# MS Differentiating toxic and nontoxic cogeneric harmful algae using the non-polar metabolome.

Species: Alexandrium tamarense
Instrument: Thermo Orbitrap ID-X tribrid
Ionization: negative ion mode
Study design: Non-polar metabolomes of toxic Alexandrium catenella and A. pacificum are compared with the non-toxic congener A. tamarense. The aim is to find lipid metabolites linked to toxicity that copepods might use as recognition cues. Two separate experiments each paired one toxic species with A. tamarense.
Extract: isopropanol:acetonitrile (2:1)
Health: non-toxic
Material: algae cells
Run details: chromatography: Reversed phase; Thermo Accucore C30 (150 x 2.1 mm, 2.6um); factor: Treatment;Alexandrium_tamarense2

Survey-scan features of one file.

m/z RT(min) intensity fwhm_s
509.459 2.83 6.8e5 9
862.548 2.83 4.5e5 2
833.509 2.83 3.7e5 2
649.468 2.83 2.3e5 5
733.490 2.83 2.2e5 11
596.534 2.83 2.1e5 13
327.290 2.83 1.9e5 3
967.665 2.84 4.6e5 4
825.471 2.84 3.2e5 6
1771.036 2.84 2.1e5 3
819.635 2.84 1.6e5 5
731.474 2.85 2.1e5 7
669.514 2.85 1.5e5 3
533.459 2.86 6.1e5 9
994.540 2.86 5.5e5 4
957.557 2.86 5.5e5 3
1072.556 2.86 4.2e5 7
1726.041 2.86 3.5e5 3
767.467 2.86 2.2e5 3
397.238 2.86 1.9e5 2
957.541 2.86 1.9e5 4
829.532 2.86 1.8e5 3
927.458 2.86 1.2e6 4
173.436 2.86 4.6e5 6
767.474 2.86 4.1e5 2
819.418 2.86 1.9e5 2
590.445 2.86 1.6e5 4
1916.126 2.87 5.4e5 4
911.499 2.88 7.9e5 4
993.536 2.88 7.3e5 5
563.431 2.88 3.0e5 4
761.488 2.88 2.3e5 3
861.483 2.88 2.3e5 4
868.486 2.88 1.6e5 2
341.306 2.88 1.5e5 14
682.490 2.89 8.9e5 4
552.473 2.89 8.3e5 6
681.412 2.89 6.8e5 4
957.559 2.89 4.5e5 2
830.470 2.89 4.4e5 5
724.501 2.89 3.5e5 3
580.339 2.89 3.2e5 2
695.428 2.89 3.2e5 5
817.422 2.89 2.9e5 5
877.678 2.89 1.9e5 6
761.594 2.89 1.8e5 14
1073.559 2.89 1.7e5 5
540.436 2.89 1.6e5 9
639.447 2.90 1.2e6 4
521.459 2.90 1.1e6 14
1071.552 2.90 7.1e5 7
663.448 2.90 4.6e5 6
1728.046 2.90 2.6e5 4
534.462 2.90 2.4e5 8
675.557 2.90 2.0e5 24
589.447 2.90 1.8e5 3
697.490 2.90 1.7e5 4
527.396 2.90 1.7e5 3
768.608 2.90 1.7e5 6
754.592 2.90 1.6e5 6
711.506 2.90 1.5e5 7
747.484 2.91 1.2e6 6
723.484 2.91 1.1e6 6
563.504 2.91 5.4e5 14
739.573 2.91 3.8e5 7
669.437 2.91 2.2e5 4
838.650 2.91 2.0e5 4
715.479 2.91 2.0e5 5
397.332 2.91 2.0e5 6
566.450 2.91 1.7e5 10
612.492 2.91 1.6e5 6
721.526 2.91 1.4e5 7
950.601 2.92 3.5e5 3
451.416 2.92 3.4e5 10
793.422 2.92 2.0e5 6
581.442 2.92 2.0e5 7
867.559 2.93 5.3e5 5
1027.564 2.93 3.4e5 3
787.467 2.93 2.8e5 3
612.529 2.93 2.6e5 8
607.388 2.93 2.2e5 3
1047.552 2.93 2.1e5 3
683.293 2.93 1.7e5 3
946.606 2.93 1.6e5 9
1939.134 2.93 1.6e5 3
582.518 2.93 1.6e5 5
577.520 2.94 2.2e5 13
701.440 2.94 1.6e5 12
526.421 2.94 1.5e5 4
898.627 2.95 8.6e5 3
664.479 2.95 5.0e5 4
778.457 2.95 2.8e5 3
623.452 2.95 2.8e5 3
711.423 2.95 2.0e5 5
654.450 2.95 1.6e5 2
975.533 2.95 1.6e5 5
655.413 2.95 1.6e5 4
735.542 2.95 1.5e5 9
823.569 2.96 9.8e5 4
877.588 2.96 7.8e5 4
577.483 2.96 7.5e5 7
158.975 2.96 6.8e5 7
467.448 2.96 6.0e5 9
462.359 2.96 4.8e5 3
409.369 2.96 4.5e5 10
547.475 2.96 4.1e5 8
525.490 2.96 3.3e5 12
1002.689 2.96 3.1e5 3
463.416 2.96 2.7e5 3
691.479 2.96 2.5e5 7
560.398 2.96 2.2e5 3
637.467 2.96 1.9e5 6
355.285 2.96 1.8e5 8
692.483 2.96 1.8e5 7
411.384 2.96 1.7e5 13
733.563 2.96 1.6e5 9
1365.976 2.96 1.6e5 13
739.609 2.96 1.5e5 21
749.451 2.96 1.5e5 4
299.099 2.96 1.5e5 9
159.975 2.96 1.5e5 3
775.609 2.96 1.5e5 2
853.580 2.97 9.9e5 4
426.367 2.97 7.4e5 13
705.429 2.97 4.6e5 4
565.447 2.97 4.5e5 5
806.564 2.97 3.2e5 3
894.551 2.97 2.1e5 13
498.425 2.97 2.0e5 12
827.496 2.98 4.3e5 4
794.624 2.98 1.4e5 3
668.511 2.98 4.6e5 4
466.399 2.98 4.6e5 15
665.417 2.98 3.3e5 3
814.548 2.98 2.6e5 4
1255.670 2.98 2.5e5 4
1609.992 2.98 2.3e5 2
837.549 2.98 1.5e5 4
907.483 2.99 8.1e5 6
829.467 2.99 6.1e5 4
696.505 2.99 5.3e5 3
953.473 2.99 3.5e5 2
738.467 2.99 1.7e5 4
618.458 3.00 4.1e5 4
843.437 3.00 3.2e5 7
793.489 3.00 1.5e5 4
564.344 3.01 7.2e5 3
629.455 3.01 6.2e5 7
1631.981 3.01 6.1e5 3
1732.012 3.01 4.5e5 3
940.513 3.01 2.9e5 3
1824.079 3.01 2.8e5 2
792.504 3.01 1.9e5 6
897.570 3.01 1.8e5 10
617.515 3.01 1.4e5 4
741.495 3.02 4.2e5 6
702.443 3.02 1.8e5 5
969.662 3.02 1.6e5 2
170.833 3.02 1.5e5 2
851.495 3.03 4.9e5 3
825.549 3.03 2.1e5 4
1005.502 3.03 1.5e5 3
737.452 3.04 1.3e6 5
629.388 3.04 1.5e5 4
327.233 3.04 1.5e5 14
967.665 3.05 4.8e5 5
821.493 3.05 1.9e5 3
812.470 3.05 1.7e5 4
613.460 3.06 4.1e5 8
742.498 3.06 2.7e5 6
771.484 3.06 2.1e5 6
669.567 3.06 1.8e5 6
837.585 3.07 2.7e5 4
764.436 3.08 1.2e6 3
1093.617 3.08 7.7e5 4
817.502 3.08 6.2e5 3
781.478 3.08 5.7e5 4
673.468 3.08 5.1e5 11
846.574 3.08 3.8e5 5
499.320 3.08 3.6e5 3
683.530 3.08 3.3e5 7
802.548 3.08 2.2e5 3
794.623 3.08 2.1e5 12
823.667 3.08 2.0e5 19
743.406 3.08 1.9e5 12
661.541 3.08 1.8e5 12
625.468 3.08 1.7e5 10
640.560 3.08 1.5e5 8
505.333 3.09 6.3e5 3
816.481 3.09 4.3e5 3
231.932 3.09 3.6e5 8
480.415 3.09 3.2e5 12
704.495 3.09 2.9e5 4
641.463 3.09 2.3e5 6
729.516 3.09 2.1e5 3
697.562 3.09 2.0e5 5
767.641 3.09 1.9e5 6
782.624 3.09 1.7e5 7
715.455 3.09 1.5e5 3
1543.057 3.09 5.7e5 3
625.541 3.09 4.5e5 6
765.625 3.09 4.5e5 7
539.506 3.09 4.1e5 13
749.630 3.09 4.1e5 6
703.456 3.09 3.2e5 7
724.582 3.09 3.2e5 6
710.602 3.09 2.6e5 4
696.586 3.09 2.5e5 10
795.636 3.09 2.4e5 4
847.666 3.09 2.4e5 4
710.566 3.09 2.3e5 12
879.657 3.09 2.2e5 4
879.694 3.09 2.1e5 6
849.682 3.09 2.0e5 11
821.554 3.09 1.9e5 4
597.546 3.09 1.7e5 7
778.628 3.09 1.6e5 10
672.497 3.09 1.5e5 4
789.625 3.09 1.4e5 10
702.472 3.09 1.4e5 8
711.542 3.09 1.4e5 8
682.526 3.10 8.6e5 6
855.595 3.10 8.1e5 4
669.404 3.10 7.4e5 3
639.557 3.10 3.6e5 9
159.975 3.10 2.8e5 3
678.495 3.10 2.4e5 3
612.430 3.10 2.2e5 3
752.613 3.10 2.1e5 12
751.646 3.10 2.0e5 11
851.662 3.10 1.9e5 11
863.662 3.10 1.9e5 33
605.398 3.10 1.9e5 6
752.576 3.10 1.8e5 5
775.609 3.10 1.8e5 12
653.563 3.10 1.7e5 10
489.336 3.10 1.6e5 7
907.689 3.10 1.6e5 6
724.618 3.10 1.5e5 6
716.487 3.10 1.5e5 3
790.548 3.11 9.1e5 4
858.501 3.11 7.1e5 3
481.463 3.11 4.4e5 10
791.511 3.11 3.3e5 9
1673.099 3.11 2.5e5 2
896.517 3.11 2.5e5 3
760.454 3.11 2.2e5 2
808.639 3.11 2.0e5 11
711.578 3.11 1.8e5 11
839.626 3.11 1.4e5 5
283.265 3.12 3.4e5 4
173.436 3.12 3.2e5 4
662.446 3.13 3.6e5 4
1559.980 3.15 1.0e6 3
853.511 3.15 1.0e6 4
813.483 3.15 9.8e5 4
866.579 3.15 9.1e5 4
741.471 3.15 8.2e5 4
939.530 3.15 6.8e5 4
593.405 3.15 6.7e5 4
574.414 3.15 5.0e5 3
792.514 3.15 1.8e5 10
647.453 3.15 1.6e5 6
549.490 3.16 8.1e5 9
615.463 3.16 6.3e5 4
661.578 3.16 3.0e5 6
791.501 3.16 2.8e5 8
725.593 3.16 1.8e5 6
1031.595 3.16 1.6e5 3
768.608 3.16 1.4e5 12
649.411 3.17 5.7e5 3
677.572 3.17 5.6e5 12
679.588 3.17 5.3e5 3
495.370 3.17 3.0e5 5
1055.596 3.17 2.9e5 4
609.546 3.17 2.5e5 21
686.477 3.17 1.9e5 4
681.604 3.17 1.9e5 4
665.572 3.18 8.4e5 9
707.583 3.18 8.2e5 3
1527.943 3.18 7.9e5 3
693.418 3.18 7.7e5 3
693.567 3.18 6.8e5 19
605.551 3.18 5.3e5 4
423.384 3.18 5.3e5 5
619.530 3.18 5.0e5 13
831.455 3.18 4.4e5 4
591.499 3.18 4.4e5 31
728.459 3.18 4.3e5 3
653.536 3.18 3.8e5 7
766.547 3.18 3.7e5 4
197.808 3.18 3.5e5 3
805.656 3.18 3.4e5 3
696.542 3.18 3.3e5 5
622.549 3.18 3.3e5 5
692.421 3.18 3.1e5 2
591.535 3.18 3.1e5 4
707.619 3.18 2.9e5 3
641.478 3.18 2.9e5 2
719.620 3.18 2.7e5 5
819.636 3.18 2.5e5 6
835.667 3.18 2.4e5 11
733.574 3.18 2.1e5 3
568.466 3.18 2.1e5 10
833.652 3.18 2.1e5 13
515.425 3.18 2.0e5 4
674.472 3.18 2.0e5 11
753.625 3.18 1.9e5 8
838.650 3.18 1.8e5 11
369.301 3.18 1.7e5 8
708.550 3.18 1.6e5 9
739.610 3.18 1.5e5 5
720.587 3.18 1.5e5 12
847.631 3.18 1.4e5 8
493.427 3.19 1.0e6 5
411.384 3.19 9.8e5 3
481.427 3.19 9.8e5 4
741.495 3.19 6.8e5 5
607.567 3.19 5.2e5 5
664.479 3.19 4.6e5 3
596.497 3.19 2.9e5 4
747.614 3.19 2.6e5 11
711.505 3.19 1.9e5 7
955.565 3.19 1.7e5 4
606.518 3.19 1.7e5 5
722.566 3.19 1.6e5 19
553.519 3.19 1.6e5 8
662.581 3.19 1.5e5 4
199.805 3.19 1.4e5 3
666.495 3.20 1.2e6 3
839.564 3.20 1.2e6 7
479.411 3.20 1.2e6 5
665.463 3.20 7.7e5 4
1535.981 3.20 5.9e5 3
1143.633 3.20 3.6e5 3
807.482 3.20 3.1e5 4
885.499 3.20 2.7e5 3
600.430 3.20 2.7e5 4
914.579 3.20 2.4e5 6
809.477 3.20 2.1e5 6
717.495 3.20 1.7e5 6
981.580 3.21 4.6e5 3
858.574 3.21 2.8e5 3
877.216 3.21 3.6e5 3
1636.067 3.21 3.1e5 2
1915.200 3.22 4.0e5 3
1689.110 3.22 3.1e5 3
869.611 3.22 2.3e5 3
772.558 3.22 1.7e5 4
1788.193 3.23 1.1e6 3
837.516 3.23 5.1e5 4
984.583 3.23 4.7e5 4
906.567 3.23 2.4e5 3
731.558 3.23 2.1e5 4
931.688 3.23 1.8e5 9
1065.271 3.23 1.6e5 3
931.564 3.25 2.2e5 3
828.548 3.25 2.0e5 3
459.327 3.25 1.5e5 5
846.528 3.26 2.1e5 3
739.479 3.26 2.0e5 6
837.683 3.26 1.7e5 10
748.618 3.26 1.6e5 14
1688.161 3.27 6.1e5 3
637.577 3.27 5.6e5 11
709.599 3.27 5.1e5 11
691.588 3.27 4.9e5 12
737.630 3.27 4.1e5 12
623.562 3.27 3.0e5 15
865.678 3.27 1.8e5 16
791.641 3.28 2.7e5 17
651.593 3.28 2.3e5 10
777.661 3.28 2.3e5 14
935.514 3.28 1.9e5 5
752.649 3.28 1.8e5 13
1588.128 3.29 1.0e6 3
791.487 3.29 5.1e5 6
691.455 3.29 4.2e5 6
665.609 3.29 1.9e5 13
679.588 3.30 9.8e5 12
495.443 3.30 7.7e5 6
743.511 3.30 5.7e5 4
839.498 3.30 5.6e5 5
884.551 3.30 4.8e5 6
1639.093 3.30 2.8e5 3
806.535 3.30 2.7e5 4
754.475 3.30 2.1e5 6
833.553 3.30 1.8e5 6
716.532 3.31 6.7e5 4
718.511 3.31 5.1e5 5
650.500 3.31 4.0e5 4
575.504 3.31 3.9e5 10
751.646 3.31 2.8e5 13
715.479 3.31 2.8e5 10
721.635 3.31 2.5e5 13
836.670 3.31 1.6e5 11
651.426 3.32 4.9e5 3
1422.992 3.32 3.1e5 3
807.636 3.32 2.8e5 13
793.657 3.32 2.4e5 13
